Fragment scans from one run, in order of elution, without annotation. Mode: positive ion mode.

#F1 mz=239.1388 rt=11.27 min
> 55.0547:1
> 56.0498:9
> 62.0731:1
> 67.0544:6
> 82.0653:5
> 84.0810:100
> 85.0643:2
> 110.0597:49
> 130.0867:28
> 148.0391:1
> 176.0366:1
> 193.1350:3
> 204.0861:2
> 239.1376:37

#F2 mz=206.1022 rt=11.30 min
> 53.0389:1
> 55.0544:14
> 69.0336:35
> 79.0538:3
> 83.0493:13
> 107.0488:5
> 111.0442:35
> 129.0543:100
> 135.0434:7
> 153.0542:2
> 171.0646:19
> 189.0753:15

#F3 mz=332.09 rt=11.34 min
> 55.8965:3
> 84.0437:3
> 90.9975:3
> 210.0744:5
> 211.0597:4
> 226.0690:4
> 252.0856:6
> 272.0756:13
> 296.0719:16
> 300.0742:4
> 314.0848:100
> 332.0927:55

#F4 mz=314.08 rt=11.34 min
> 212.2249:5
> 218.7435:5
> 226.0690:6
> 245.0357:27
> 268.0515:29
> 296.0719:30
> 314.0844:100

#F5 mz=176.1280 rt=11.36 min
> 55.0547:3
> 57.0337:9
> 58.0655:5
> 60.0811:20
> 70.0649:3
> 71.0492:3
> 87.0442:3
> 98.0602:6
> 99.0438:3
> 113.0784:3
> 116.0699:3
> 116.1070:14
> 117.0547:14
> 176.1275:100

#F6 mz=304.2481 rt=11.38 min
> 53.0024:5
> 55.0545:13
> 69.0701:71
> 71.0492:2
> 83.0858:4
> 84.0437:2
> 84.0810:2
> 96.0684:1
> 111.1165:100
> 172.0794:1
> 199.1693:9

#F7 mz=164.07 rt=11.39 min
> 61.0109:29
> 73.0105:5
> 87.0442:6
> 100.0242:100
> 101.0049:4
> 105.0437:3
> 118.0347:72
> 119.0165:34
> 123.0406:16
> 141.0513:12
> 147.0479:52

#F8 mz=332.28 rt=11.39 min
> 56.0637:3
> 84.0810:6
> 180.8725:4
> 211.0569:5
> 226.0690:6
> 251.1053:4
> 272.0756:13
> 296.0768:18
> 314.0844:100

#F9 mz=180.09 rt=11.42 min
> 56.0498:5
> 56.9652:100
> 70.1045:2
> 80.0451:2
> 97.9911:6
> 105.0335:16
> 115.0543:2
> 116.0012:16
> 117.0691:3
> 134.0125:4
> 138.0664:18
> 145.0660:3
> 163.0755:3
> 180.0891:99

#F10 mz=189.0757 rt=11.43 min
> 55.0548:21
> 69.0335:42
> 79.0546:9
> 83.0492:14
> 84.0810:5
> 107.0489:5
> 107.0602:9
> 111.0442:28
> 125.0600:4
> 126.0917:4
> 129.0543:100
> 135.0442:8
> 153.0543:2
> 171.0647:5

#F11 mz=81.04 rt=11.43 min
> 53.9571:3
> 53.9978:29
> 54.0343:100
> 62.9364:3
> 65.0238:3

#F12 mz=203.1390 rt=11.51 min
> 56.0498:4
> 67.0544:5
> 70.0651:12
> 84.0804:100
> 98.0962:44
> 100.0754:3
> 112.1119:17
> 116.1067:2
> 126.0903:3
> 129.1379:13
> 130.0869:11
> 143.1172:19
> 161.1275:10
> 203.1381:60

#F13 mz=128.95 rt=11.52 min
> 56.0498:11
> 67.0544:2
> 83.0607:2
> 84.0810:100

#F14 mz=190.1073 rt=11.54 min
> 55.0183:23
> 71.0493:26
> 81.0697:40
> 82.0652:100
> 84.0444:24
> 88.0392:33
> 94.0648:28
> 95.0495:23
> 142.0863:73
> 154.0499:25
> 154.0869:39
> 172.0595:33
> 172.0962:82
> 190.1057:33

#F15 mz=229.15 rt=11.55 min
> 68.0496:3
> 70.0649:100
> 86.0597:4
> 132.0651:13
> 229.1532:1

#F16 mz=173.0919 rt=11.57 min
> 55.0183:11
> 56.0498:12
> 68.0491:12
> 70.0650:100
> 81.0696:16
> 83.0601:19
> 86.0596:26
> 109.0645:13
> 109.0764:13
> 114.0550:35
> 127.0870:43
> 132.0652:19
> 137.0594:10
> 173.0919:94

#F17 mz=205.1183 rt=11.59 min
> 55.0544:39
> 56.0499:18
> 74.0239:15
> 82.0653:96
> 99.0634:11
> 99.0917:15
> 100.0756:17
> 123.0911:10
> 128.0700:44
> 141.1021:68
> 142.0862:19
> 145.0693:21
> 170.0821:27
> 187.1085:100

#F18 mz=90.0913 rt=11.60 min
> 56.0498:1
> 57.0578:2
> 70.0650:11
> 72.0811:100
> 90.0913:50

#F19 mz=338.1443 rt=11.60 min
> 67.0544:6
> 79.0538:6
> 81.0695:34
> 85.0650:46
> 109.0645:15
> 110.0225:3
> 127.0749:100
> 141.0179:5

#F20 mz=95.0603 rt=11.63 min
> 53.9978:91
> 54.0343:55
> 68.0497:24
> 74.9581:3
> 95.0601:100

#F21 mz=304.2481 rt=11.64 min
> 53.0024:6
> 55.0544:14
> 57.0700:1
> 69.0700:75
> 71.0492:2
> 83.0851:3
> 84.0444:1
> 111.1164:100
> 171.0753:2
> 172.0793:2
> 199.1684:13

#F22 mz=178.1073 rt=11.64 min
> 55.9552:1
> 58.0653:15
> 59.0730:3
> 60.0812:14
> 71.0492:3
> 73.0283:9
> 102.0912:24
> 119.0337:7
> 132.1011:2
> 137.0457:3
> 178.1082:100

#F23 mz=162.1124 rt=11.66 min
> 57.0337:3
> 57.0702:11
> 60.0810:6
> 65.0387:2
> 67.0545:31
> 71.0492:5
> 85.0286:4
> 85.0644:61
> 95.0487:4
> 98.0962:8
> 102.0910:2
> 103.0387:2
> 116.1068:61
> 162.1119:100

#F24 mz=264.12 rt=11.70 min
> 84.9869:1
> 85.0286:2
> 87.0557:1
> 90.0548:40
> 132.0765:100
> 186.0404:1
> 264.1194:45

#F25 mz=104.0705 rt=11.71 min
> 57.0337:44
> 58.0656:100
> 86.0596:49
> 104.0700:41

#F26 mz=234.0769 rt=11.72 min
> 62.9294:38
> 82.9251:1
> 104.9467:1
> 112.0735:6
> 144.9930:30
> 152.0694:1
> 169.8719:3
> 173.0814:1
> 187.8829:100
> 210.8997:50
> 217.1078:3
> 234.0777:30

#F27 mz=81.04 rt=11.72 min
> 53.9977:30
> 54.0343:100

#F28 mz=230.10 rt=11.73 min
> 58.0655:3
> 68.0496:3
> 69.0530:2
> 70.0654:100
> 71.0686:60
> 86.0604:3
> 87.0634:2
> 97.0285:2
> 132.0649:10
> 133.0685:9
> 188.1030:3

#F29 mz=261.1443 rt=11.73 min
> 58.0655:31
> 68.0497:27
> 70.0650:27
> 84.0443:53
> 84.0809:12
> 86.0603:23
> 96.0442:30
> 98.0960:10
> 124.0395:11
> 130.0502:18
> 132.0651:41
> 215.1389:41
> 243.0967:22
> 261.1421:100

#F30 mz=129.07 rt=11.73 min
> 56.0498:12
> 83.0606:7
> 84.0809:100
> 111.0919:1

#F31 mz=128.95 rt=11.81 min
> 56.0499:12
> 67.0544:1
> 83.0601:18
> 84.0810:100
> 128.9529:3

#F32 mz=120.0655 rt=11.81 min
> 55.9131:1
> 56.0498:62
> 57.0341:2
> 58.0655:8
> 74.0601:100
> 102.0547:12
> 102.0919:8
> 120.0652:9

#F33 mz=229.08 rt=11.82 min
> 68.0496:3
> 70.0649:100
> 86.0596:4
> 132.0651:13

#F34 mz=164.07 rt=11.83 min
> 60.0448:3
> 61.0108:9
> 69.0335:2
> 80.0491:5
> 100.0242:100
> 110.0597:2
> 118.0350:71
> 119.0165:3
> 123.0406:10
> 129.0543:3
> 141.0512:4
> 146.0804:2
> 147.0481:13
> 147.0650:3

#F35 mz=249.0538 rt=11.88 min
> 58.9953:56
> 84.0444:5
> 84.0802:16
> 86.9902:6
> 88.0393:12
> 100.0214:87
> 116.0164:25
> 128.0163:5
> 146.0269:25
> 146.0804:6
> 162.0219:7
> 203.0471:100
> 243.1080:4
> 249.0535:5

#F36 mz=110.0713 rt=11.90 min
> 52.0527:2
> 56.0499:28
> 81.0447:8
> 82.0526:5
> 83.0607:69
> 93.0445:59
> 110.0716:100

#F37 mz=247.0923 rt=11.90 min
> 55.0179:8
> 56.0499:16
> 70.0649:7
> 73.0283:10
> 84.0445:100
> 84.0805:13
> 100.0394:12
> 101.0231:13
> 118.0495:24
> 130.0501:50
> 138.0554:20
> 166.0507:10
> 206.0721:11
> 212.0549:9

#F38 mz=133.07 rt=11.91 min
> 58.9952:8
> 62.9900:2
> 64.9273:8
> 69.0531:1
> 73.0283:2
> 77.0058:2
> 87.0557:2
> 88.0589:5
> 90.0553:57
> 91.0580:100
> 105.0005:43
> 109.9490:9
> 115.0695:6
> 116.0533:2

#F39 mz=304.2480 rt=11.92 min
> 53.0025:5
> 55.0544:14
> 69.0701:76
> 71.0492:1
> 83.0851:2
> 111.1164:100
> 199.1684:13

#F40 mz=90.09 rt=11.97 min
> 56.0498:1
> 57.0574:2
> 70.0650:13
> 72.0806:100
> 90.0913:47

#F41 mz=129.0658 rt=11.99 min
> 56.0498:11
> 83.0600:100
> 111.0554:1
> 129.0654:21

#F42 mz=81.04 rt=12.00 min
> 53.9977:22
> 54.0343:100

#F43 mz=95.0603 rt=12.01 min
> 53.9978:100
> 54.0343:40
> 68.0498:23
> 95.0601:97

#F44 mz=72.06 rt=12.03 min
> 53.0389:4
> 54.3247:4
> 55.0547:100
> 57.0579:53
> 63.3988:4
> 68.5314:4
> 68.5998:4
> 69.0155:4

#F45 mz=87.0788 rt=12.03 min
> 53.0389:13
> 58.0655:3
> 69.9832:3
> 70.0651:100

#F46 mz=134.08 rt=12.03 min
> 75.9948:1
> 80.9147:1
> 87.0549:2
> 90.0548:2
> 91.0582:17
> 92.0588:100
> 108.0272:1
> 110.0542:1
> 116.0711:1
> 134.0816:79

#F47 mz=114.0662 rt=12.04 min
> 72.0445:2
> 84.9780:1
> 86.0710:12
> 114.0657:100

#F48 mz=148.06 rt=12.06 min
> 53.0027:1
> 56.0497:12
> 62.9819:11
> 64.9273:14
> 80.0498:1
> 84.0443:100
> 85.0286:1
> 102.0545:18
> 103.0040:1
> 112.0757:1
> 123.9649:7
> 124.9684:5
> 130.0497:12
> 148.0613:2

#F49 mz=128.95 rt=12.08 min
> 56.0498:13
> 83.0599:100

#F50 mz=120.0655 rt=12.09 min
> 56.0499:66
> 57.0336:4
> 74.0602:70
> 83.0600:1
> 84.0444:2
> 87.0557:1
> 90.0548:100
> 91.0584:2
> 102.0548:17
> 110.0706:2
> 114.0657:6
> 115.0495:2
> 120.0652:2

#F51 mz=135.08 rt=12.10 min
> 92.0587:50
> 93.0623:100
> 113.9745:5

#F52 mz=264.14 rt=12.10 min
> 77.0051:1
> 87.0549:2
> 90.0549:41
> 91.0585:13
> 132.0766:100
> 133.0807:56

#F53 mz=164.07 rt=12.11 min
> 61.0108:7
> 62.9819:4
> 70.0421:3
> 82.0653:5
> 100.0241:100
> 118.0349:68
> 120.0029:6
> 123.0405:14
> 141.0512:5
> 141.8443:3
> 147.0481:6

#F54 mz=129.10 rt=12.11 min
> 56.0498:12
> 83.0606:100

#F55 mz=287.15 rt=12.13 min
> 55.0543:3
> 69.0701:30
> 90.0548:42
> 96.0559:5
> 111.1164:36
> 132.0768:100
> 138.0663:4
> 152.9017:3
> 156.0760:5
> 194.9294:3
> 196.1327:4
> 205.9543:3
> 209.1418:3

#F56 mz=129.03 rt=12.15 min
> 56.0498:11
> 83.0599:100

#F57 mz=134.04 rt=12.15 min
> 70.0649:1
> 74.0232:2
> 87.0549:1
> 89.0595:2
> 90.0547:2
> 91.0582:12
> 92.0588:100

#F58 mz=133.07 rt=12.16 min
> 50.9969:1
> 75.8944:2
> 87.0549:2
> 88.0581:2
> 90.0548:59
> 91.0583:100
> 115.0695:2

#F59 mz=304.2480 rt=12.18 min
> 53.0024:5
> 55.0544:12
> 69.0701:76
> 71.0492:1
> 83.0858:2
> 84.0444:1
> 89.0596:1
> 111.1165:100
> 172.0601:3
> 199.1684:8

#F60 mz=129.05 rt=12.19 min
> 56.0499:12
> 83.0600:100

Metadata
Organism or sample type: Homo sapiens
Instrument: Q Exactive
Method: pHILIC, Q Exactive, positive mode MS/MS
Smoking: NonSmoker
Clinical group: resistant hypertension patients
Extract: chloroform/methanol/water (1:3:1)
Material: urine
Study: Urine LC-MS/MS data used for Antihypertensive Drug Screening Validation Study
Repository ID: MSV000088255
